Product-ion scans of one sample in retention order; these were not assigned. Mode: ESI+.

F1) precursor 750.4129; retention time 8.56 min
 mass/charge    intensity
=========================
     449.127            5
     487.204            5
     489.190            5
     521.243            5
     631.433            5
     653.297            5
     653.328            9
     654.332            5
     655.307            6
     693.346           25
     694.350           10
     695.347           15
     696.357            5
     709.380          100
     710.381           46
     711.380           78
     712.380           34
     713.393            6

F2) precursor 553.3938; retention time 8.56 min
 mass/charge    intensity
=========================
     141.077           28
     209.001           26
     242.845           26
     271.290           26
     286.108           26
     298.353           35
     299.313           32
     299.347           25
     311.145           34
     313.167           25
     383.181           25
     426.353           26
     433.451           32
     465.250           34
     465.997           25
     550.623           42
     551.360           44
     553.390          100

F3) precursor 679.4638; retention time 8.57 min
 mass/charge    intensity
=========================
     185.112           15
     210.982           21
     226.948           18
     265.960           16
     351.213           17
     354.386           16
     383.149           31
     389.240           19
     439.207           15
     460.795           21
     531.658           16
     590.417           16
     612.903           24
     676.458           23
     677.430           16
     677.460           30
     677.784           19
     679.465          100

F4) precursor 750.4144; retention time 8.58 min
 mass/charge    intensity
=========================
     315.056            4
     317.053            5
     333.067            5
     387.204            5
     441.291            4
     447.150            5
     487.177            5
     521.222            4
     653.317            8
     693.352           36
     694.350           13
     695.351           17
     696.363            6
     709.380          100
     710.382           59
     711.380           67
     712.383           31
     713.388            4

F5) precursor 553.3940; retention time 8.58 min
 mass/charge    intensity
=========================
     119.141           43
     152.080           35
     156.085           30
     170.084           30
     211.040           29
     260.191           31
     299.347           30
     302.957           41
     322.961           34
     386.994           31
     425.216           49
     457.325           32
     471.328           34
     550.600           37
     551.367          100
     551.640           36
     551.671           38
     553.392           39

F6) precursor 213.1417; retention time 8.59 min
 mass/charge    intensity
=========================
      61.887           39
      93.987           27
     131.076           29
     132.058           36
     144.093           34
     156.075           34
     158.103           33
     169.074           74
     170.096           74
     170.157           33
     171.105          100
     172.108           32
     183.091           60
     184.085           34
     184.108           35
     197.105           35
     200.131           28
     211.127           30

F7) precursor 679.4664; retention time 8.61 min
 mass/charge    intensity
=========================
     126.991           22
     144.856           23
     178.141           21
     200.957           22
     209.969           20
     252.799           22
     327.062           21
     383.132           23
     384.145           23
     425.487           21
     477.314           20
     564.223           22
     612.343           20
     623.415           23
     648.216           25
     676.441           41
     677.458           64
     679.463          100

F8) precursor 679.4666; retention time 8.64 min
 mass/charge    intensity
=========================
     105.086           12
     158.960           12
     191.175           14
     281.073           12
     309.126           12
     316.263           12
     325.077           12
     371.242           14
     437.213           14
     439.205           22
     453.785           14
     455.210           12
     649.745           15
     663.470           13
     665.442           14
     676.747           15
     677.429           35
     679.459          100

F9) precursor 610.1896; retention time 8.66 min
 mass/charge    intensity
=========================
     147.062           74
     149.043          100
     207.026           30
     236.158           31
     239.093           36
     240.083           30
     266.997           40
     268.995           31
     281.048           34
     285.006           77
     286.011           40
     299.062           70
     355.073           76
     357.068           38
     400.990           70
     416.034           30
     418.989           47
     608.394           34

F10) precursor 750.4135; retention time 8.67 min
 mass/charge    intensity
=========================
     315.056            3
     333.066            3
     387.207            3
     487.182            5
     521.223            3
     631.422            4
     653.310            6
     654.321            3
     655.315            3
     693.347           20
     694.352           19
     695.343            9
     696.342            6
     709.378          100
     710.382           52
     711.378           46
     712.383           23
     713.385            4

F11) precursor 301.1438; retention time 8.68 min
 mass/charge    intensity
=========================
      91.051          100
     119.066           42
     120.087           45
     160.116           39
     167.988           63
     169.086           51
     170.102           45
     184.103           41
     185.117           55
     203.859           54
     211.126           49
     212.137           53
     212.240           60
     243.192           37
     254.189           68
     254.987           44
     299.164           46
     299.209           35

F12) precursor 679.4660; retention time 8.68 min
 mass/charge    intensity
=========================
     147.115           14
     158.967           26
     192.203           15
     225.117           13
     236.883           13
     239.085           14
     243.301           14
     265.949           17
     273.069           14
     285.088           13
     345.073           15
     346.158           18
     506.295           14
     545.412           14
     551.319           13
     638.441           14
     676.504           20
     679.460          100

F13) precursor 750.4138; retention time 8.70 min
 mass/charge    intensity
=========================
     317.057            4
     331.142            4
     387.208            6
     487.183            5
     489.180            3
     631.424            3
     632.432            3
     653.318            5
     655.316            4
     693.347           31
     694.349           15
     695.349           14
     696.357            6
     709.378          100
     710.382           44
     711.376           56
     712.378           24
     713.389            5

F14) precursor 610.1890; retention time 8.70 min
 mass/charge    intensity
=========================
     147.066           89
     148.063           33
     149.044           73
     167.051           49
     221.082           58
     239.091           31
     266.998           74
     281.049          100
     282.047           39
     285.007           68
     286.013           32
     299.059           53
     344.974           36
     355.070           67
     356.067           58
     400.989           41
     402.968           39
     608.420           53

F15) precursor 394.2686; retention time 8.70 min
 mass/charge    intensity
=========================
     279.113           17
     281.133           34
     292.127           28
     293.132           38
     294.136           34
     295.147           29
     296.147           18
     306.135           34
     307.147           30
     321.163          100
     336.187           37
     337.192           42
     349.190           32
     352.216           23
     363.193           19
     365.220           18
     379.242           45
     380.243           23

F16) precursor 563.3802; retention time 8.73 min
 mass/charge    intensity
=========================
      49.055           61
      87.971           54
     101.879           62
     165.090           66
     171.110           60
     189.001           56
     226.949           56
     227.149           55
     236.932           52
     274.155           52
     282.282           62
     283.263           52
     525.448           52
     552.650           65
     556.127           59
     560.468           55
     561.316           63
     561.381          100

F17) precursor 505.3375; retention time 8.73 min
 mass/charge    intensity
=========================
     105.924           49
     107.068           59
     144.990           35
     146.964           46
     148.122           37
     181.029           39
     184.887          100
     185.884           38
     187.113           39
     199.081           41
     200.111           35
     276.093           46
     331.203           36
     337.122           38
     372.169           35
     441.965           35
     457.297           50
     503.336           35

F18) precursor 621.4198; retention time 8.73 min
 mass/charge    intensity
=========================
     187.113           11
     200.119           12
     207.114           11
     215.146           12
     240.107           11
     243.133           11
     247.209           11
     279.111           10
     312.290           11
     339.183           11
     350.183           10
     351.212           12
     365.186           10
     400.344           11
     562.307           11
     618.819           11
     619.402           20
     621.417          100

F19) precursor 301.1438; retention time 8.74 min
 mass/charge    intensity
=========================
      91.054           68
     106.068           40
     145.073           36
     146.077           53
     184.114           53
     185.118          100
     186.117           48
     198.128           38
     212.128           36
     212.160           35
     212.239           97
     213.245           44
     226.172           46
     270.186           47
     272.162           50
     298.280           34
     299.209           49
     299.253           69

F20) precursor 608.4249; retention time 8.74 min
 mass/charge    intensity
=========================
     147.067           25
     149.043           29
     221.084           27
     225.042           11
     239.095           20
     266.996           43
     268.000           13
     281.049           19
     285.009           25
     286.006           22
     299.062           20
     300.054           12
     355.067           52
     400.982           14
     402.989           14
     418.996           18
     605.406           11
     608.416          100

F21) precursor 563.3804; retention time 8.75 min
 mass/charge    intensity
=========================
     138.121           11
     158.965           17
     159.115            9
     224.067           11
     227.960           10
     233.012           11
     237.966           10
     300.064           11
     328.355            9
     350.180           10
     471.262            9
     513.712           10
     518.936           10
     552.997           10
     560.416           11
     561.367           18
     561.400           14
     563.377          100

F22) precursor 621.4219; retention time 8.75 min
 mass/charge    intensity
=========================
     151.114           14
     153.046           12
     158.965           13
     199.135           13
     264.980           12
     265.969           14
     266.869           12
     300.809           13
     370.218           14
     497.272           14
     521.224           13
     559.913           13
     596.867           14
     618.126           13
     618.890           14
     619.378           29
     619.419           28
     621.415          100

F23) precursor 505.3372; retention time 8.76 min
 mass/charge    intensity
=========================
      85.970           25
     109.098           23
     125.127           22
     166.077           21
     184.888           19
     233.194           23
     245.040           25
     252.876           21
     280.193           23
     308.238           20
     357.150           22
     359.180           27
     379.016           21
     403.377           19
     411.052           21
     469.764           31
     503.333           23
     505.335          100

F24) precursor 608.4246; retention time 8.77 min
 mass/charge    intensity
=========================
     147.065           22
     149.046           23
     167.056           14
     221.083           15
     222.090           12
     239.096           17
     266.999           35
     281.049           23
     285.007           19
     286.012           11
     299.060           19
     344.980           10
     355.072           14
     356.067           20
     400.983           23
     418.994           13
     565.256           10
     608.418          100

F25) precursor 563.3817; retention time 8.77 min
 mass/charge    intensity
=========================
      91.050           11
     132.945           13
     135.011           14
     184.890           15
     201.143           11
     226.953           13
     273.175           13
     351.183           14
     371.993           14
     373.977           11
     386.215           12
     432.193           14
     452.968           11
     508.197           11
     513.966           11
     558.361           15
     561.392           22
     563.378          100

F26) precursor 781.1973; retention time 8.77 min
 mass/charge    intensity
=========================
     114.085           15
     122.095           14
     149.041           14
     215.131           14
     263.955           15
     282.055           19
     351.952           17
     355.073           14
     356.064           19
     358.046           19
     439.022           17
     439.777           15
     663.456           14
     669.942           18
     727.094           16
     779.272           15
     779.515           30
     781.187          100

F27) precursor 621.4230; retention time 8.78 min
 mass/charge    intensity
=========================
     211.147           18
     237.106           14
     263.131           14
     277.005           15
     296.332           18
     300.026           16
     315.056           19
     317.047           22
     408.245           16
     507.951           17
     517.315           21
     521.223           17
     523.205           21
     579.323           16
     618.428           18
     619.405           30
     619.452           18
     621.416          100

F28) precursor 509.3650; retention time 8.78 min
 mass/charge    intensity
=========================
     145.103           47
     180.893           52
     230.860           58
     236.988           45
     239.162           33
     240.957           33
     256.952           44
     272.186           36
     286.176           37
     288.798           34
     302.143           39
     354.792           39
     413.259           38
     477.788           54
     497.419           42
     506.329           33
     507.247           31
     507.327          100

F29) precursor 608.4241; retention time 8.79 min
 mass/charge    intensity
=========================
     149.046           19
     221.086           17
     239.095           13
     266.997           18
     281.049           18
     283.021           16
     285.006           26
     286.005           13
     299.059           13
     300.062           11
     317.051           16
     344.972           14
     355.064           17
     356.070           17
     400.985           16
     418.996           14
     565.272           16
     608.419          100

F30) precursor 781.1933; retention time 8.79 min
 mass/charge    intensity
=========================
     116.116           13
     148.069           14
     223.064           18
     225.063           15
     248.994           15
     258.265           14
     266.993           13
     282.086           15
     356.082           19
     357.063           18
     359.032           18
     374.093           21
     435.276           14
     589.257           15
     612.450           13
     779.473           17
     779.526           21
     781.186          100

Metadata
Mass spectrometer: maXis
Dose: 10 µM
Run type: standard
Extract: methanol
Study: NIH Pharmacologically Active Library
